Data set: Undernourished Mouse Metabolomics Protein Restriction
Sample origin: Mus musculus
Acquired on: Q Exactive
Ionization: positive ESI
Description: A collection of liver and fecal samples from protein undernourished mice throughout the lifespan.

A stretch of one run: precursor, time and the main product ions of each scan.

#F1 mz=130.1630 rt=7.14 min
**tall [above 30% of base peak]** 87.0065 88.1146 130.1628
**medium [5-30%]** 57.0717 74.0985 78.0010 113.9672
**short [below 5%]** 74.0258 84.0831 86.0987

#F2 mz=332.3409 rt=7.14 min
**tall [above 30% of base peak]** 58.0670 91.0568 332.3401
**medium [5-30%]** 203.1335 240.2754 259.1974
**short [below 5%]** 69.0717 93.0724 139.1157 268.8810

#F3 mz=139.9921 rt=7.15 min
**tall [above 30% of base peak]** 116.9753
**medium [5-30%]** 57.9367 58.0671 70.0671 83.0626 98.9642
**short [below 5%]** 57.9391 106.1070

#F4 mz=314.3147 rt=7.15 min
**tall [above 30% of base peak]** 268.1044
**medium [5-30%]** 184.1175 212.1133 284.3026 286.1153 314.3149
**short [below 5%]** 56.0514 57.0717 269.1080 296.3034

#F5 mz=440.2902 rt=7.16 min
**tall [above 30% of base peak]** 299.2666
**medium [5-30%]** 57.0354 57.0718 69.0719 71.0876 81.0722 85.1036 95.0883
**short [below 5%]** 67.0562 83.0879

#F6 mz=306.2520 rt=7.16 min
**tall [above 30% of base peak]** 57.0718 194.1232 250.1871
**medium [5-30%]** 107.0523 163.1167 306.2514
**short [below 5%]** 88.0780 121.1043 219.1815 301.3482

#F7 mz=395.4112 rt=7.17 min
**tall [above 30% of base peak]** 58.0670 84.0832 123.1204 395.4105
**medium [5-30%]** 81.0722 256.2707 322.3206
**short [below 5%]** 57.0718 95.0880 378.3831

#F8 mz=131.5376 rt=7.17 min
**tall [above 30% of base peak]** 86.0989 88.0068 97.0124
**medium [5-30%]** 69.0720 79.0012 115.9674
**short [below 5%]** 87.0066 88.1140 89.1181 116.9755

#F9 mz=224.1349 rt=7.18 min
**tall [above 30% of base peak]** 93.0726 113.9670 165.0593 224.1345
**medium [5-30%]** 58.0670 79.0564 91.0569 121.0683 141.9627 159.9737

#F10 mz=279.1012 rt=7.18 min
**tall [above 30% of base peak]** 149.0277 201.0522 219.0630 279.1009
**medium [5-30%]** 91.0569 92.0520 108.0474 124.0905 173.0564 204.0491

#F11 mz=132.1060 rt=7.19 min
**tall [above 30% of base peak]** 86.0989 88.0068 89.0045 97.0124
**medium [5-30%]** 98.0101 115.9675 117.9629
**short [below 5%]** 69.0719 79.0012 116.9749

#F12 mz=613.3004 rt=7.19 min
**tall [above 30% of base peak]** 126.0256 337.2620 462.2803 480.2911 498.3031
**medium [5-30%]** 208.0695 209.1384 227.1499 319.2513 516.3128

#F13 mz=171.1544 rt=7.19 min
**tall [above 30% of base peak]** 72.0465 89.0735 171.1541
**medium [5-30%]** 55.0561 83.0880
**short [below 5%]** 107.9019 108.9912 137.1242

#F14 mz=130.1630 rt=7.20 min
**tall [above 30% of base peak]** 87.0065 88.1146 130.1628
**medium [5-30%]** 57.0717 74.0985 78.0010 113.9670
**short [below 5%]** 74.0257 84.0832 86.0088

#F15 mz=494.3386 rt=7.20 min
**tall [above 30% of base peak]** 86.0989 104.1100 125.0036 184.0787 494.3384
**medium [5-30%]** 60.0827 89.0259 476.3256
**short [below 5%]** 98.9866 433.8145

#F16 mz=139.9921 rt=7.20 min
**tall [above 30% of base peak]** 58.0670 116.9753
**medium [5-30%]** 57.9367 69.0720 70.0671 83.0625

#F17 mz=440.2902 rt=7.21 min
**tall [above 30% of base peak]** 299.2664
**medium [5-30%]** 57.0354 57.0717 62.0620 69.0718 71.0876 81.0721 85.1035 95.0882 268.2709

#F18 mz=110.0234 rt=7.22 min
**tall [above 30% of base peak]** 87.0065
**medium [5-30%]** 78.0009
**short [below 5%]** 54.0100 55.0820 72.9392 74.9998 82.0198 90.9500 96.0121 106.1367

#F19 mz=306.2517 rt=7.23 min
**tall [above 30% of base peak]** 57.0718 107.0523 194.1232 250.1868 306.2519
**medium [5-30%]** 152.0931 153.9168 163.1158 219.8368 251.0297

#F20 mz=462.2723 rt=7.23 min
**tall [above 30% of base peak]** 419.2279 462.2734
**medium [5-30%]** 57.0719 81.0722 120.9698 149.1007 258.8442 299.2668 342.8228 401.2176

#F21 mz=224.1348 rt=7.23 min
**tall [above 30% of base peak]** 93.0726 113.9670 165.0594 224.1344
**medium [5-30%]** 58.0670 79.0564 91.0568 121.0684 141.9627 159.9737

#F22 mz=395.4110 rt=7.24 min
**tall [above 30% of base peak]** 58.0671 84.0832 123.1204 395.4112
**medium [5-30%]** 57.0718 81.0723 271.2550 297.9242 378.3824
**short [below 5%]** 64.0863

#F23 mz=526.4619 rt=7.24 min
**tall [above 30% of base peak]** 149.1004
**medium [5-30%]** 81.0722 93.0725 121.1046 126.0250 197.0863 427.3688
**short [below 5%]** 79.0564 105.0724 371.3055

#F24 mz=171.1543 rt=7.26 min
**tall [above 30% of base peak]** 72.0465 89.0735 171.1540
**medium [5-30%]** 55.0560 72.0828 83.0879
**short [below 5%]** 79.1016 85.8820 113.1111

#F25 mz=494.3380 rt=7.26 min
**tall [above 30% of base peak]** 86.0988 104.1100 184.0788
**medium [5-30%]** 60.0827 71.0750 98.9876 125.0037 195.9520 213.9627 494.3370

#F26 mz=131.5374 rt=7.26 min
**tall [above 30% of base peak]** 86.0989 88.0068 97.0124
**medium [5-30%]** 79.0011 115.9675
**short [below 5%]** 69.0719 72.0829 87.0065 89.1178 116.9753

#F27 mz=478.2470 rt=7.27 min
**tall [above 30% of base peak]** 337.2823 435.2034 478.2465
**medium [5-30%]** 55.0561 67.0562 69.0719 81.0721 95.0885 109.1042 161.9761

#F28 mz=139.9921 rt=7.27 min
**tall [above 30% of base peak]** 57.9367 58.0671 98.0740 116.9753
**medium [5-30%]** 57.0467 58.0306 71.0625 83.0627 99.0582 122.0748

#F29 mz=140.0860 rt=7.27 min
**tall [above 30% of base peak]** 116.9753
**medium [5-30%]** 57.9366 58.0670 70.0671 83.0627
**short [below 5%]** 55.0311

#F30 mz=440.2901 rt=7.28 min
**tall [above 30% of base peak]** 299.2666
**medium [5-30%]** 57.0718 62.0620 71.0876 81.0722 85.1036 95.0883 268.2709 379.2343 422.2772

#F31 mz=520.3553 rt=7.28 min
**tall [above 30% of base peak]** 86.0989 184.0786
**medium [5-30%]** 60.0826 125.0034
**short [below 5%]** 67.0561 71.0751 98.9871 104.1100 143.0539 520.3540

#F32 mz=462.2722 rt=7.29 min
**tall [above 30% of base peak]** 299.2661 419.2288 462.2713
**medium [5-30%]** 57.0717 71.0876 81.0723 95.0881 120.9696 195.0084 401.2157

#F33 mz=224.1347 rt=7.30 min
**tall [above 30% of base peak]** 93.0726 113.9671 159.9739 165.0595 224.1347
**medium [5-30%]** 58.0671 79.0565 91.0570 121.0683 141.9629

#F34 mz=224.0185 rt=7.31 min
**tall [above 30% of base peak]** 79.0565 93.0727 113.9671 121.0684 141.9628 159.9739 165.0595
**medium [5-30%]** 58.0670 91.0569 97.9717

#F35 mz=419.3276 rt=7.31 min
**tall [above 30% of base peak]** 57.0718 71.0877 85.1038 149.0277
**medium [5-30%]** 85.0878 90.0750 218.1683 280.8607

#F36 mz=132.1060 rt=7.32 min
**tall [above 30% of base peak]** 86.0989 88.0068 89.0045
**medium [5-30%]** 69.0719 97.0125 98.0101 115.9673 117.9630
**short [below 5%]** 79.0011 132.1055

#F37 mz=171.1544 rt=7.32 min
**tall [above 30% of base peak]** 72.0465 89.0736 171.1541
**medium [5-30%]** 55.0561 83.0880
**short [below 5%]** 87.0980 100.1152 126.0946

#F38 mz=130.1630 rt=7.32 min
**tall [above 30% of base peak]** 87.0066 88.1146 130.1629
**medium [5-30%]** 57.0717 74.0259 74.0986 78.0011 113.9671
**short [below 5%]** 86.0090 96.0118

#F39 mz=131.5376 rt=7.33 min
**tall [above 30% of base peak]** 86.0989 88.0068 97.0124
**medium [5-30%]** 79.0012 87.0065 115.9674
**short [below 5%]** 69.0719 89.1177 106.0179 116.9753

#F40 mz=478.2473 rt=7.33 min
**tall [above 30% of base peak]** 337.2825 435.2028 478.2467
**medium [5-30%]** 67.0565 81.0722 95.0883 149.1011 165.0968 362.7503
**short [below 5%]** 375.0372

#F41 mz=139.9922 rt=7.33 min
**tall [above 30% of base peak]** 58.0671 116.9754
**medium [5-30%]** 57.9367 70.0671 83.0627 123.0952

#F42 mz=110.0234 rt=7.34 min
**tall [above 30% of base peak]** 87.0066
**medium [5-30%]** 78.0010 96.0122
**short [below 5%]** 72.9390 73.0344 88.0065

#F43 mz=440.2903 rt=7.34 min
**tall [above 30% of base peak]** 299.2668
**medium [5-30%]** 57.0718 62.0620 71.0876 85.1038 95.0883 109.1044 155.0145 268.2707 379.2357

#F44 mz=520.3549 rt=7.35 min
**tall [above 30% of base peak]** 184.0786
**medium [5-30%]** 60.0826 86.0989 104.1099 125.0032
**short [below 5%]** 81.0719 87.0499 169.8101 212.1939 520.3566

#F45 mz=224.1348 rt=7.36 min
**tall [above 30% of base peak]** 93.0726 113.9669 159.9736 165.0593 224.1344
**medium [5-30%]** 58.0670 79.0565 91.0568 121.0682 141.9627

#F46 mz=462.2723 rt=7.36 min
**tall [above 30% of base peak]** 419.2292 462.2724
**medium [5-30%]** 57.0717 120.9695 185.8336 195.0082 219.1002 299.2667 302.3282 401.2165

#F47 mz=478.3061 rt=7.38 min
**tall [above 30% of base peak]** 62.0620 67.0562 337.2829 435.2024
**medium [5-30%]** 55.0560 69.0719 79.0565 81.0722 93.0726 95.0881

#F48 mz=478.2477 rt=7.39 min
**tall [above 30% of base peak]** 62.0620 337.2828 478.2472
**medium [5-30%]** 55.0561 67.0563 69.0719 81.0723 95.0883 165.0957 435.2015

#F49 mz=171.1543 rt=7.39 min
**tall [above 30% of base peak]** 72.0465 83.0878 89.0735 171.1540
**medium [5-30%]** 55.0561
**short [below 5%]** 79.9827 80.9047

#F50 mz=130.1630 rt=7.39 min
**tall [above 30% of base peak]** 87.0065 88.1146 130.1628
**medium [5-30%]** 57.0718 74.0985 78.0009 113.9669
**short [below 5%]** 74.0258 84.0831 96.0120

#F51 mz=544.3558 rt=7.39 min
**tall [above 30% of base peak]** 86.0989 104.1100 125.0034 184.0787 544.3557
**medium [5-30%]** 60.0826 71.0751 526.3428
**short [below 5%]** 67.0564 426.2253

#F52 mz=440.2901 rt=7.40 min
**tall [above 30% of base peak]** 299.2666
**medium [5-30%]** 57.0717 62.0620 71.0876 81.0721 85.1036 95.0882 98.9869 268.2707 379.2346

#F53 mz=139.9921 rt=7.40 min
**tall [above 30% of base peak]** 58.0671 116.9753
**medium [5-30%]** 57.9366 83.0628
**short [below 5%]** 55.0310 69.0718 97.0786 139.9924

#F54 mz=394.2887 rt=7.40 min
**tall [above 30% of base peak]** 69.0719 81.0722 93.0725 95.0883 107.0886 109.1044 121.1046 122.0306
**medium [5-30%]** 67.0561 149.1371

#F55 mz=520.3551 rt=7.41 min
**tall [above 30% of base peak]** 86.0988 104.1100 184.0786 520.3550
**medium [5-30%]** 60.0827 71.0750 125.0035 502.3427
**short [below 5%]** 81.0722 98.9870

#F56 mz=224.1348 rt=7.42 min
**tall [above 30% of base peak]** 93.0726 113.9671 141.9628 159.9738 165.0593 224.1345
**medium [5-30%]** 79.0565 91.0569 97.9716 121.0682

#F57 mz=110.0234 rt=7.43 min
**tall [above 30% of base peak]** 87.0066
**medium [5-30%]** 78.0011 96.0121
**short [below 5%]** 72.9390 90.9503

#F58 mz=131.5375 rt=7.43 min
**tall [above 30% of base peak]** 86.0989 88.0068 97.0124
**medium [5-30%]** 79.0012 87.0065 115.9675
**short [below 5%]** 69.0719 89.0043 100.0165 116.9752

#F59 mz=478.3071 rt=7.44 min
**tall [above 30% of base peak]** 62.0620 81.0722 165.0958 337.2831
**medium [5-30%]** 55.0561 67.0562 69.0720 93.0725 95.0884 442.3559

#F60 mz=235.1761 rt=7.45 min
**tall [above 30% of base peak]** 86.0989 235.1741
**medium [5-30%]** 57.0717 58.0670 179.1120
**short [below 5%]** 79.0028 89.0481 117.9696

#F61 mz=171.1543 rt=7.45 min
**tall [above 30% of base peak]** 72.0465 89.0735 171.1541
**medium [5-30%]** 55.0561 83.0879 100.1149
**short [below 5%]** 64.9795 125.9816

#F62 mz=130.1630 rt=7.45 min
**tall [above 30% of base peak]** 87.0066 88.1146 130.1628
**medium [5-30%]** 57.0717 74.0985 78.0010 113.9670
**short [below 5%]** 74.0258 84.0832 96.0122

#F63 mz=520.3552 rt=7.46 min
**tall [above 30% of base peak]** 86.0989 104.1100 184.0786 520.3546
**medium [5-30%]** 60.0827 125.0035 502.3420
**short [below 5%]** 67.0562 71.0749 81.0723

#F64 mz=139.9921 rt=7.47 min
**tall [above 30% of base peak]** 58.0670 116.9753
**medium [5-30%]** 57.9367 83.0628
**short [below 5%]** 55.0310 69.0717 75.9797 126.9706 132.0968

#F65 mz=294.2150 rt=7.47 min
**tall [above 30% of base peak]** 57.0717 161.1005 203.1124 221.1234
**medium [5-30%]** 165.0597 175.1167 179.1117 277.1864
**short [below 5%]** 84.8991 232.0349

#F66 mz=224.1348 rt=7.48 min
**tall [above 30% of base peak]** 93.0725 113.9670 141.9627 159.9737 165.0593 224.1344
**medium [5-30%]** 79.0564 91.0568 97.9716 121.0682

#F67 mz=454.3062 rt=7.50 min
**tall [above 30% of base peak]** 57.0717 313.2825
**medium [5-30%]** 55.0561 57.0354 71.0875 81.0722 83.0879 85.1036 95.0883
**short [below 5%]** 109.1044

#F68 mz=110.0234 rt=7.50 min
**tall [above 30% of base peak]** 87.0065
**medium [5-30%]** 78.0010 96.0119
**short [below 5%]** 72.9390 74.9999

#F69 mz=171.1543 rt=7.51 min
**tall [above 30% of base peak]** 72.0465 83.0878 89.0734 171.1539
**medium [5-30%]** 55.0560 100.1145
**short [below 5%]** 51.9852 53.9889 112.9540 159.9675

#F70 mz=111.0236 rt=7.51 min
**tall [above 30% of base peak]** 88.0067 97.0123
**medium [5-30%]** 70.0672 79.0011 87.0064
**short [below 5%]** 57.9366 60.0818 61.9685 69.0467

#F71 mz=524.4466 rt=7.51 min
**tall [above 30% of base peak]** 165.0956 425.3511 443.3645
**medium [5-30%]** 69.0719 81.0723 95.0884 109.1044 149.0999 191.1126 205.1284

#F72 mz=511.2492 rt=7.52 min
**tall [above 30% of base peak]** 511.2489
**medium [5-30%]** 151.0799 189.1331 190.1361 379.2012 393.2176 452.2338
**short [below 5%]** 149.1004 165.0957 451.2267

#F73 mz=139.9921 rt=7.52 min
**tall [above 30% of base peak]** 58.0670 116.9753
**medium [5-30%]** 57.9367 69.0719 70.0670 83.0626
**short [below 5%]** 55.0309

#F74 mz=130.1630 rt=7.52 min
**tall [above 30% of base peak]** 87.0065 88.1145 130.1628
**medium [5-30%]** 57.0717 74.0985 78.0009 96.0120 113.9670
**short [below 5%]** 74.0258 86.0087

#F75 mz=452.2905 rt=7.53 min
**tall [above 30% of base peak]** 311.2666
**medium [5-30%]** 55.0197 55.0561 62.0621 69.0718 73.0305 83.0878 97.1038 119.0887 280.2712

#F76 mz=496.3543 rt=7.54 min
**tall [above 30% of base peak]** 184.0786
**medium [5-30%]** 60.0827 86.0988 125.0035
**short [below 5%]** 71.0749 98.9870 104.1100 478.3419 496.3538

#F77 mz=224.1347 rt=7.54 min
**tall [above 30% of base peak]** 93.0726 113.9670 141.9627 159.9738 165.0593 224.1344
**medium [5-30%]** 79.0565 91.0568 97.9716 121.0683

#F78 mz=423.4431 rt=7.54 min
**tall [above 30% of base peak]** 58.0670 84.0832 123.1204 423.4424
**medium [5-30%]** 57.0716 81.0723 284.3029 406.4144
**short [below 5%]** 252.2753 350.3515

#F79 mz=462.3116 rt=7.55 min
**tall [above 30% of base peak]** 81.0722 95.0883 165.0957 290.2931 308.3029 462.3121
**medium [5-30%]** 55.0560 67.0563 69.0720 444.3002

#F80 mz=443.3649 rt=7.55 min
**tall [above 30% of base peak]** 165.0958
**medium [5-30%]** 55.0561 67.0562 69.0717 81.0722 83.0877 95.0882 109.1042 137.1004 149.1002

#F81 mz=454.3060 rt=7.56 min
**tall [above 30% of base peak]** 313.2825
**medium [5-30%]** 57.0354 57.0718 71.0876 81.0722 85.1036 95.0883 109.1044
**short [below 5%]** 69.0720 83.0879

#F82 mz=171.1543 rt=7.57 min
**tall [above 30% of base peak]** 72.0465 83.0878 89.0734 171.1540
**medium [5-30%]** 55.0560
**short [below 5%]** 100.1150 121.0461

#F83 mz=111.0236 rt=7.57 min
**tall [above 30% of base peak]** 88.0067 97.0123
**medium [5-30%]** 70.0673 79.0012 87.0063
**short [below 5%]** 70.0705 83.0623 93.0475 100.0135 101.9479

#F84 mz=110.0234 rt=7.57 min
**tall [above 30% of base peak]** 87.0065
**medium [5-30%]** 78.0010 96.0121
**short [below 5%]** 72.9391 75.0001 85.9538 88.0076 99.1360

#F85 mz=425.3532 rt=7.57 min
**tall [above 30% of base peak]** 165.0958
**medium [5-30%]** 55.0561 67.0562 69.0719 81.0723 95.0883 109.1042 123.1200 137.1002 425.3535

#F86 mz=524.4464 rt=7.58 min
**tall [above 30% of base peak]** 165.0957 425.3528
**medium [5-30%]** 69.0719 81.0721 95.0882 109.1043 149.1005 177.0961 205.1279 443.3657

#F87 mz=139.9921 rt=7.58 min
**tall [above 30% of base peak]** 57.9367 58.0670 116.9753
**medium [5-30%]** 55.0308 69.0719 70.0672 83.0626 126.9717
**short [below 5%]** 61.9924

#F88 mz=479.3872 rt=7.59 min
**tall [above 30% of base peak]** 81.0722 165.0958
**medium [5-30%]** 67.0563 69.0719 83.0880 95.0883 109.1047 149.1004 205.1275 425.3542

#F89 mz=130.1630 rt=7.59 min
**tall [above 30% of base peak]** 87.0065 88.1146 130.1628
**medium [5-30%]** 57.0717 74.0985 78.0010 113.9668
**short [below 5%]** 74.0259 86.0089 96.0121

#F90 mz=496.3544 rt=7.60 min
**tall [above 30% of base peak]** 86.0989 184.0787
**medium [5-30%]** 125.0036
**short [below 5%]** 60.0828 71.0749 98.9870 104.1101 165.0959 478.3413 496.3535

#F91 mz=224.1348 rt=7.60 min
**tall [above 30% of base peak]** 93.0726 113.9669 141.9626 159.9738 165.0594 224.1344
**medium [5-30%]** 79.0564 91.0567 97.9715 121.0683

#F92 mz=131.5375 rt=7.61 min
**tall [above 30% of base peak]** 86.0989 88.0068 97.0124
**medium [5-30%]** 69.0719 79.0010 115.9674 116.9756
**short [below 5%]** 72.0828 87.0065 89.1179

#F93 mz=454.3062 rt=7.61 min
**tall [above 30% of base peak]** 313.2826
**medium [5-30%]** 57.0718 62.0619 69.0719 71.0875 83.0881 85.1037 95.0884 282.2865 393.2514

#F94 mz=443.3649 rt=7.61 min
**tall [above 30% of base peak]** 165.0957
**medium [5-30%]** 55.0560 67.0562 69.0719 81.0721 95.0883 109.1045 149.1005 205.1276 425.3514

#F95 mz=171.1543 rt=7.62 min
**tall [above 30% of base peak]** 72.0465 89.0734 171.1540
**medium [5-30%]** 55.0561 83.0879
**short [below 5%]** 58.9521 69.1032

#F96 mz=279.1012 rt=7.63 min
**tall [above 30% of base peak]** 279.1010
**medium [5-30%]** 91.0568 92.0520 108.0474 124.0905 149.0277 201.0519 204.0498 219.0632
**short [below 5%]** 173.0565

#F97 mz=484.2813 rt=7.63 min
**tall [above 30% of base peak]** 88.0418 299.2663
**medium [5-30%]** 57.0718 69.0720 71.0877 95.0882 98.9868 106.0530 155.0145 379.2348

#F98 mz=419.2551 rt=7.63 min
**tall [above 30% of base peak]** 197.0865
**medium [5-30%]** 71.0876 81.0722 93.0725 95.0882 123.1204 149.0276 151.0797 154.0670 231.1081

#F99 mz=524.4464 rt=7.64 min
**tall [above 30% of base peak]** 165.0957 425.3532 443.3651
**medium [5-30%]** 69.0719 81.0722 95.0882 109.1042 137.1367 149.1001 205.1281

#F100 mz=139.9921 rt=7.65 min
**tall [above 30% of base peak]** 58.0670 116.9752
**medium [5-30%]** 55.0312 57.9366 69.0718 70.0671 83.0627

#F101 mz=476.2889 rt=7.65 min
**tall [above 30% of base peak]** 433.2444 476.2875
**medium [5-30%]** 57.0719 71.0875 81.0723 83.0878 120.9696 195.0074 313.2825 415.2336

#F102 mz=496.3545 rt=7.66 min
**tall [above 30% of base peak]** 86.0988 104.1099 184.0785 496.3534
**medium [5-30%]** 60.0827 71.0750 125.0034 478.3423
**short [below 5%]** 57.0717 98.9870

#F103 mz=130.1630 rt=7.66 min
**tall [above 30% of base peak]** 87.0065 88.1146 130.1628
**medium [5-30%]** 57.0718 74.0986 78.0010 113.9668
**short [below 5%]** 74.0256 84.0833 96.0120

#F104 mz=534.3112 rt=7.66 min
**tall [above 30% of base peak]** 104.1100
**medium [5-30%]** 86.0988 475.2362 534.3106
**short [below 5%]** 60.0827 71.0750 161.9018 169.7968 475.3011 527.8831

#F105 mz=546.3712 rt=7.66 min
**tall [above 30% of base peak]** 86.0989 104.1100 184.0787 546.3715
**medium [5-30%]** 60.0827 71.0750 125.0035 506.6009 528.3552
**short [below 5%]** 98.9866

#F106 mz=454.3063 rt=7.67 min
**tall [above 30% of base peak]** 313.2824
**medium [5-30%]** 57.0354 57.0718 62.0620 71.0876 85.1036 95.0881 282.2871 393.2506 436.2960

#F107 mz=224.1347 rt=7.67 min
**tall [above 30% of base peak]** 93.0726 113.9670 141.9627 159.9736 165.0594 224.1345
**medium [5-30%]** 79.0565 91.0569 97.9715 121.0681

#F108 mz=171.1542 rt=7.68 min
**tall [above 30% of base peak]** 72.0465 89.0735 171.1541
**medium [5-30%]** 55.0560 83.0879 100.1148
**short [below 5%]** 68.9051 76.9032 88.9100 89.9088

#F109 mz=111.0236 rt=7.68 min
**tall [above 30% of base peak]** 88.0068 97.0124
**medium [5-30%]** 70.0673 81.8851 83.0627 87.0068 93.0474
**short [below 5%]** 67.9192 100.0478

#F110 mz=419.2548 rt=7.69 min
**tall [above 30% of base peak]** 71.0876 149.0276 197.0866
**medium [5-30%]** 57.0718 81.0722 85.1036 93.0726 95.0883 123.1203 419.2547

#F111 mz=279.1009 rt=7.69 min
**tall [above 30% of base peak]** 219.0628 279.1007
**medium [5-30%]** 108.0475 124.0905 149.0279 201.0520 204.0493
**short [below 5%]** 92.0520 156.0155 173.0569

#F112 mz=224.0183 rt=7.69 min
**tall [above 30% of base peak]** 93.0725 113.9670 141.9627 159.9738 165.0593
**medium [5-30%]** 58.0670 79.0565 91.0567 97.9715 121.0684

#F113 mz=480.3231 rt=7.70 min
**tall [above 30% of base peak]** 339.2987
**medium [5-30%]** 55.0561 57.0717 67.0563 69.0719 81.0721 83.0879 95.0882 97.1037 165.0957

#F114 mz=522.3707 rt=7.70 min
**tall [above 30% of base peak]** 184.0786
**medium [5-30%]** 60.0827 86.0988 125.0034 441.3465
**short [below 5%]** 71.0749 98.9872 104.1101 165.0957 522.3684

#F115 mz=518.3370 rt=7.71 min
**tall [above 30% of base peak]** 104.1100 459.2616 518.3400
**medium [5-30%]** 57.0718 86.0986 146.9861
**short [below 5%]** 71.0879 81.0719 313.2816 347.4133

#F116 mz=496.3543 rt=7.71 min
**tall [above 30% of base peak]** 86.0989 104.1100 184.0786 496.3537
**medium [5-30%]** 60.0827 125.0035 478.3423
**short [below 5%]** 57.0717 71.0749 98.9872

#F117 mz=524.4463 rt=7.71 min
**tall [above 30% of base peak]** 165.0959
**medium [5-30%]** 69.0720 81.0721 95.0883 163.0799 184.0785 185.0819 205.1284 425.3534 443.3613

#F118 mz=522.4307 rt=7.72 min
**tall [above 30% of base peak]** 86.0989 184.0786
**medium [5-30%]** 60.0827 125.0035 165.0960 441.3481
**short [below 5%]** 69.0721 71.0750 104.1098 109.1043
